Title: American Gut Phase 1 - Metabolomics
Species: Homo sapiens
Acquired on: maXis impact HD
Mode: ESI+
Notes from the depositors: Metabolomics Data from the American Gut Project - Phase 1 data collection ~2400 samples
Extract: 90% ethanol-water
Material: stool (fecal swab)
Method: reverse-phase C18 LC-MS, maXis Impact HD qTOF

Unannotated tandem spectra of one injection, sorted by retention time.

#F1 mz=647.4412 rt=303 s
mz;Height
171.1375;1000
647.4407;185
172.1404;112
629.4116;110
89.0595;82
133.0857;64
630.4139;37
177.1115;26

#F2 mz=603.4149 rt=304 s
mz;Height
171.1376;1000
603.4145;218
585.3845;208
172.1404;113
133.0856;60
89.0594;59
586.3876;57
177.1112;35

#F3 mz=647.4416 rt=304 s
mz;Height
171.1375;1000
647.4427;171
629.4109;101
172.1408;94
133.0853;70
89.0595;60
630.4168;34
177.1121;23

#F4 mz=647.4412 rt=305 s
mz;Height
171.1375;1000
647.4414;295
629.4106;169
172.1408;99
133.0851;83
630.4156;63
89.0595;57
177.1106;26

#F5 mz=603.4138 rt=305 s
mz;Height
171.1376;1000
603.4156;139
585.3846;137
172.1409;102
133.0849;62
89.0593;53
586.3889;42
177.1117;24

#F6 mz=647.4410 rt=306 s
mz;Height
171.1374;1000
647.4411;167
629.4103;119
172.1404;111
133.0853;65
89.0592;65
630.4142;39
177.1115;23

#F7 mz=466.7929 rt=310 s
mz;Height
171.1376;1000
172.1411;155
89.0588;102
177.1110;79
166.0894;52
221.1380;49
127.1111;49
285.1791;33
133.0875;31
407.2051;31
387.2061;30
251.1554;30
458.2796;27
442.1555;23
287.1571;23
373.1382;23
206.1625;22
353.2048;22
378.1861;21
431.2608;21
87.0353;20
428.2396;20

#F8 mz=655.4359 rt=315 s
mz;Height
371.2578;1000
389.2698;812
325.2503;650
372.2628;344
655.4308;200
98.9825;172
353.2432;147
147.1139;99
266.1720;98
241.1768;90
267.1700;90
653.2720;84
213.1659;81
335.2327;77
211.1493;71
373.2630;67
199.1478;63
371.1895;63
133.1010;59
618.7090;57
326.2575;56
185.1330;55
291.8855;55
118.0742;53
372.0236;53
160.1302;52
133.0857;50
411.2389;50

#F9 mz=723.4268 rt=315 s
mz;Height
411.2513;1000
412.2551;260
721.4322;120
337.2376;73
445.2266;42
413.2745;35
429.2596;31
723.4208;31
389.2739;27
414.2683;24
372.2575;21
406.3077;20

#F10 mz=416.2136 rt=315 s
mz;Height
119.0852;1000
135.0814;198
120.0881;142
221.1545;50
129.0574;47
416.2157;39
281.1420;38
373.1354;38
107.0844;28
115.0543;28
341.1927;27
133.0615;27
285.1945;25
414.2609;24
130.0569;23
125.0976;22
136.0824;22
173.1267;22
99.9936;21
111.0424;21
153.1275;21
162.1402;21
175.1467;21
127.0422;20
391.1470;20

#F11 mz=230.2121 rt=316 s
mz;Height
230.2092;1000
202.2124;427
212.2066;107
203.2182;80
213.2039;77
154.0450;45
86.0964;40
108.0407;36
123.1103;31
213.2377;28
212.1597;26

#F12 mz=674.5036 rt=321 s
mz;Height
674.5096;1000
657.4796;387
117.0904;383
357.1432;297
343.1259;246
233.1754;191
671.4330;191
118.0953;176
630.4139;156
162.1380;148
612.8791;145
658.4731;145
672.4494;145
169.1018;141
611.1033;141
572.3840;133
291.2201;129
185.1354;125
361.2426;125
626.2849;125
247.1730;121
115.0776;113
207.1004;113
288.2541;113
344.1420;113
252.1739;109
255.1764;109
387.1382;109

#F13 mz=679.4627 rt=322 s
mz;Height
679.4615;1000
335.1636;64
677.4175;26
361.1563;25
371.1611;23
676.4302;22
341.2693;21
185.1163;20
330.2051;20
676.5135;20
80.0557;19
124.0766;18
353.1766;18
133.0853;18
241.1909;18
355.2646;18
323.2520;17
665.4576;17
560.3619;17
144.0773;16
657.3631;16
227.1936;16
301.1884;16
155.0855;15
321.2437;15
398.2418;15
400.1714;15
337.1685;15

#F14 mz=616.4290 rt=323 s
mz;Height
185.1537;1000
331.9574;592
540.0090;542
247.9313;395
245.9377;354
455.9878;354
289.9424;348
199.1468;320
227.9275;266
257.1855;263
393.9631;263
228.9107;260
616.4286;229
186.1603;223
599.3992;213
291.9384;210
558.0164;210
210.9162;201
290.9288;201
613.8944;198
225.9333;191
267.9375;191
599.3625;191
373.9649;182
600.4043;182
614.4354;179
89.0584;176
212.9183;176

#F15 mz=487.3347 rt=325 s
mz;Height
487.3333;1000
145.0992;146
175.1451;141
233.1823;141
484.2810;134
485.3068;127
351.2118;111
217.1557;104
353.2362;104
133.1021;102
95.0865;101
159.1175;90
215.1815;82
259.1726;82
121.0992;80
135.1158;78
403.1184;76
207.1750;71
123.1157;69
413.2597;69
469.3303;69
237.1504;66
191.1753;64
219.1314;62
466.2534;62
471.3549;62
91.0548;61
341.2515;59

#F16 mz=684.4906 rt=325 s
mz;Height
357.1460;1000
323.2590;391
89.0582;336
682.4699;333
339.2523;299
321.2448;244
133.0849;239
335.1676;231
269.2113;215
684.4926;189
358.1691;147
324.2628;129
648.3391;129
375.1668;118
292.9118;115
359.1480;105
552.2411;105
177.1073;102
353.1749;102
121.0998;100
186.0854;94
221.1362;94
650.4637;94
155.1100;92
624.3087;92
625.2680;92
339.2990;89
359.2090;89

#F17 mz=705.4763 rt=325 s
mz;Height
357.2787;1000
358.2806;149
702.4050;84
359.2833;83
215.1809;78
185.1540;76
134.1032;68
133.0976;64
247.1693;62
668.0613;62
222.1893;58
339.2675;58
375.2794;55
148.1218;54
235.1739;54
253.2128;53
129.0738;52
201.1607;49
135.1183;48
158.8292;48
161.1293;48
240.1528;45
343.0093;45
93.0705;44
242.2736;44
189.1627;43
298.2895;42
157.1085;41

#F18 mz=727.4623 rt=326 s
mz;Height
415.2803;1000
416.2851;412
323.2552;323
725.3349;228
339.2494;189
433.2868;123
417.2849;106
80.0558;72
724.3122;72
357.2755;66
665.3129;59
321.2419;53
711.4700;52
283.1692;50
416.0900;50
339.0691;47
405.1797;46
269.2202;45
302.7133;45
727.4583;45
279.2294;44
415.8900;44
691.4648;44
719.4141;44
117.0927;43
186.1510;43
343.2096;43
415.8571;43

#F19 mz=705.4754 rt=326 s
mz;Height
357.2797;1000
358.2807;303
339.2647;106
359.2835;99
215.1793;86
355.2658;63
185.1562;56
133.1006;46
107.0873;42
202.1648;41
89.0585;38
277.2084;37
703.4938;37
221.1549;36
177.1195;35
193.1211;34
357.2284;34
253.2135;32
189.1638;31
321.2486;31
195.1367;31
463.2713;30
175.1453;29
247.1650;29
143.0925;28
322.2633;27
150.1330;26
243.1730;26

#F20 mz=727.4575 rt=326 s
mz;Height
415.2828;1000
416.2831;187
413.2614;178
323.2618;113
133.0849;78
725.3408;73
433.2927;69
693.4752;62
358.2769;60
605.2977;51
417.2947;49
357.2862;46
321.2443;43
724.3179;43
339.2458;39
721.3133;37
411.3228;36
299.2189;32
544.2700;30
177.1140;29
667.2913;29
706.4315;27
294.0915;27
425.2130;25
546.3762;25
545.2859;24
150.1347;23
537.8153;23

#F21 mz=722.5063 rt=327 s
mz;Height
357.2792;1000
410.3216;430
415.2816;377
358.2820;313
413.2694;214
375.2872;151
339.2598;104
411.3273;88
412.3308;84
408.3067;82
199.1461;79
149.1300;72
221.1585;68
195.1176;63
720.3826;63
401.2404;58
247.1639;57
283.2066;57
331.6616;57
393.2984;57
355.2471;55
663.2969;55
171.1388;54
121.1028;53
155.0908;53
249.8038;53
263.1925;50
173.1042;49

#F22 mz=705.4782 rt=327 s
mz;Height
357.2784;1000
355.2653;327
358.2820;235
373.2790;150
375.2909;124
337.2499;95
356.2645;62
215.1781;56
339.2664;56
201.1644;53
321.2560;50
374.2851;50
253.2162;47
203.1776;42
247.1714;39
133.0871;29
374.2563;29
221.1542;28
359.2842;25
376.2940;25
249.1868;24
391.1875;24
509.2672;24
205.1337;23
252.9383;23
187.1507;22
236.1693;22
91.8846;21

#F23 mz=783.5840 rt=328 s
mz;Height
357.2773;1000
199.1412;281
447.2503;245
783.5768;222
373.2762;213
355.2574;211
358.2817;211
337.2616;165
723.3163;137
195.1410;133
663.2934;117
221.1391;110
197.1581;108
375.2860;108
735.3077;105
141.0681;103
207.1372;103
448.2531;103
147.1097;101
338.2565;96
339.2657;96
765.5603;96
319.2420;92
249.1917;89
724.3135;89
761.4313;89
779.4876;89
603.2877;87

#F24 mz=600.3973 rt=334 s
mz;Height
171.1378;1000
600.3939;464
87.0428;333
172.1420;195
89.0607;141
597.3389;125
101.0597;123
171.0676;120
598.3906;107
363.2126;101
521.2443;101
597.2845;99
227.2109;93
569.9749;93
357.2922;91
119.0841;88
175.1327;88
283.1533;88
597.2674;88
216.1833;85
233.1688;83
83.0460;77
199.1678;77
545.3287;77
566.3615;77
592.3230;77
312.1540;75
512.7794;75

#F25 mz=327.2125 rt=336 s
mz;Height
327.2144;1000
325.1840;33
91.0479;30
290.1817;27
174.1399;26
120.0884;24
84.0800;22
230.8685;22
173.1192;20
177.1093;20
77.0379;18
124.1214;18
253.1311;18
265.1429;18
288.9652;17
123.1134;15
205.1889;15
270.1274;13
297.2985;13

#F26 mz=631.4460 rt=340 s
mz;Height
199.1689;1000
631.4471;142
200.1725;141
613.4162;107
133.0856;52
89.0596;50
614.4179;40
177.1110;24

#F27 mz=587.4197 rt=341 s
mz;Height
199.1689;1000
569.3906;198
587.4200;171
200.1721;105
570.3944;68
89.0593;51
133.0850;47

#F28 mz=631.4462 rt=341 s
mz;Height
199.1689;1000
631.4464;150
200.1723;122
613.4160;105
89.0597;61
133.0857;53
614.4200;28
177.1124;21

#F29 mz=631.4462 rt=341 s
mz;Height
199.1687;1000
631.4453;238
613.4161;180
200.1724;129
133.0856;62
614.4188;58
89.0595;45
177.1116;23

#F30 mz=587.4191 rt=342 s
mz;Height
199.1687;1000
569.3895;118
200.1722;114
587.4189;101
133.0855;49
89.0593;43
570.3936;39

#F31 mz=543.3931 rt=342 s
mz;Height
199.1688;1000
525.3637;152
200.1723;120
543.3932;65
526.3669;45
133.0853;36
89.0594;34

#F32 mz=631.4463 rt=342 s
mz;Height
199.1687;1000
631.4471;135
200.1719;126
613.4172;108
133.0855;64
89.0595;52
614.4218;40

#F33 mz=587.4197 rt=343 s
mz;Height
199.1687;1000
569.3891;136
200.1716;121
587.4183;102
89.0592;52
133.0848;46
570.3934;39
177.1126;21

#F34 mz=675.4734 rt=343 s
mz;Height
199.1689;1000
675.4725;177
200.1725;141
657.4417;92
133.0852;75
89.0598;66
658.4459;39

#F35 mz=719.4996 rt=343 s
mz;Height
199.1688;1000
719.4977;168
200.1719;136
701.4706;80
89.0590;66
133.0858;54
177.1124;34
702.4677;21

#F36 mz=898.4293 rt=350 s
mz;Height
898.4213;1000
597.3001;503
837.3913;465
895.4140;321
895.5355;296
211.1429;289
353.2289;264
758.4005;252
156.0912;239
161.0979;220
476.2715;220
848.4788;220
171.1399;214
337.2148;214
477.4418;214
895.8118;214
135.0837;208
184.1282;208
717.3312;208
818.3896;208
133.1030;201
212.1581;201
251.1761;201
219.1255;195
719.3712;195
185.1158;189
537.2670;189
779.3755;189

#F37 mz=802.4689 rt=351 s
mz;Height
476.2726;1000
433.2328;554
313.2753;285
477.2748;264
434.2332;182
563.3189;106
415.2336;102
330.1938;95
437.2693;93
798.7892;89
757.3375;87
171.1180;83
800.4921;83
87.0425;82
783.5382;82
790.4387;80
305.2459;65
726.3409;65
795.4783;65
799.5225;65
416.2174;63
416.6838;63
462.2868;61
578.2759;61
640.0500;61
746.4116;61
120.9649;59
559.0012;59

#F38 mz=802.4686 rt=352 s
mz;Height
476.2738;1000
433.2315;555
477.2804;450
434.2376;127
171.1392;110
215.1269;103
281.2529;96
145.1126;81
313.2704;80
314.2852;78
209.1344;74
243.1498;74
415.2274;74
518.2555;69
650.7879;64
179.1796;61
623.0369;61
229.1510;59
309.2207;58
199.1281;56
378.2683;56
386.2112;54
476.2013;54
529.7504;54
712.9354;54
143.1062;52
159.1140;52
433.1894;52

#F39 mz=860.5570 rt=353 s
mz;Height
171.1386;1000
215.1272;480
860.5605;437
151.1077;77
216.1278;77
172.1414;69
281.2478;68
617.3248;66
401.0833;65
437.1964;65
339.2604;57
211.2177;56
259.1653;56
857.0812;54
119.0889;52
118.0867;49
597.3140;49
685.3925;49
159.1169;48
303.1842;48
236.9822;46
793.1368;46
189.1696;43
558.0848;43
667.0323;43
122.1024;42
179.1418;42
199.1289;42

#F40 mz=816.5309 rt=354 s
mz;Height
171.1379;1000
215.1281;758
816.5348;498
476.2697;295
259.1525;260
433.2308;257
172.1366;156
813.3847;139
813.5082;136
199.1336;120
297.2425;117
177.1136;105
133.0874;103
89.0607;98
145.1012;92
197.1163;81
434.2331;81
199.1536;76
413.2129;73
477.2769;73
699.3745;72
169.0964;70
281.2572;67
615.3471;62
804.9594;62
117.0659;61
459.2720;61
519.2840;55

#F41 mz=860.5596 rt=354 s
mz;Height
171.1374;1000
860.5573;751
215.1271;654
781.5250;144
347.2119;118
259.1534;116
297.2428;116
734.1584;109
857.4051;105
216.1296;102
172.1357;100
357.2773;96
856.3840;91
227.1988;89
826.5199;89
179.1233;87
228.2016;87
239.1807;87
241.1359;84
143.0826;82
211.1482;82
295.2263;82
386.2659;82
858.5933;82
464.9504;80
147.1182;77
271.1690;77
815.4266;77

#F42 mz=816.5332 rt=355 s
mz;Height
171.1377;1000
215.1280;686
816.5323;623
476.2766;306
172.1410;220
477.2733;148
133.0842;138
298.2416;136
297.2369;121
313.2784;110
433.2356;85
199.1710;81
216.1285;77
814.5020;68
212.0666;61
241.1446;61
124.9998;56
197.1149;56
813.4061;56
330.2031;54
333.3290;52
397.2731;52
794.5040;52
123.1220;50
305.1382;48
526.2741;48
259.1552;45
753.3669;45

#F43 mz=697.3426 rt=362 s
mz;Height
697.3462;1000
695.3620;842
694.4464;219
637.3135;207
575.3202;184
635.3282;149
133.0819;106
517.2819;103
458.2560;102
693.4647;88
638.3205;84
227.2025;82
693.9480;78
196.1079;77
297.2428;76
131.0815;68
121.0640;67
225.1350;59
455.2610;59
125.9954;57
379.2119;57
616.2875;57
101.0615;54
468.9571;54
687.9329;54
203.1288;48
685.4396;48
226.8783;46

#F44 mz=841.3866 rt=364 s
mz;Height
841.3854;1000
781.3580;265
839.4108;236
279.2093;135
661.3057;110
601.2979;72
839.5412;72
197.1321;66
838.4393;51
89.0588;50
183.1066;50
481.2523;50
782.3798;50
783.3642;49
837.5033;48
340.2371;47
280.2139;43
339.2338;43
502.3000;40
170.1064;39
521.2986;38
779.3655;38
721.3395;37
159.1183;35
249.1810;35
419.2554;34
719.3597;34
157.0977;33

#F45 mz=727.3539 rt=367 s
mz;Height
385.1817;1000
297.2445;634
727.3565;565
89.0608;396
725.3812;360
171.1379;315
227.2015;289
133.0869;265
724.4687;265
723.4521;259
725.4542;235
386.1821;232
607.3132;196
177.1122;193
657.3582;190
281.2441;173
667.3214;143
668.3334;140
639.3758;137
296.2238;128
135.0874;125
723.9611;125
221.1397;119
665.3607;119
311.2357;116
664.3859;116
667.3711;107
165.1684;104

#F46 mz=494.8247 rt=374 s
mz;Height
227.2003;1000
228.2030;139
133.0869;112
89.0597;107
177.1123;59
486.3098;42
183.1724;36
301.2053;32
221.1408;23
87.0448;22
229.2046;22

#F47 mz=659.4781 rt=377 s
mz;Height
227.2002;1000
659.4779;148
228.2035;141
641.4481;85
89.0593;55
133.0853;54
642.4523;33
177.1109;20

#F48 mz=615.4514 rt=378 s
mz;Height
227.2002;1000
228.2033;151
615.4517;113
597.4214;107
133.0858;44
598.4254;41
89.0592;40

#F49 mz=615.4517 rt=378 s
mz;Height
227.2002;1000
615.4512;167
597.4218;163
228.2037;149
598.4248;56
133.0854;49
89.0593;40
177.1120;27

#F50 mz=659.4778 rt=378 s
mz;Height
227.2003;1000
228.2040;148
659.4780;142
641.4492;86
133.0854;61
89.0594;54
642.4510;36
177.1117;21

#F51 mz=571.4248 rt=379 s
mz;Height
227.2002;1000
228.2037;146
553.3954;135
571.4244;83
554.3987;43
133.0852;40
89.0593;33
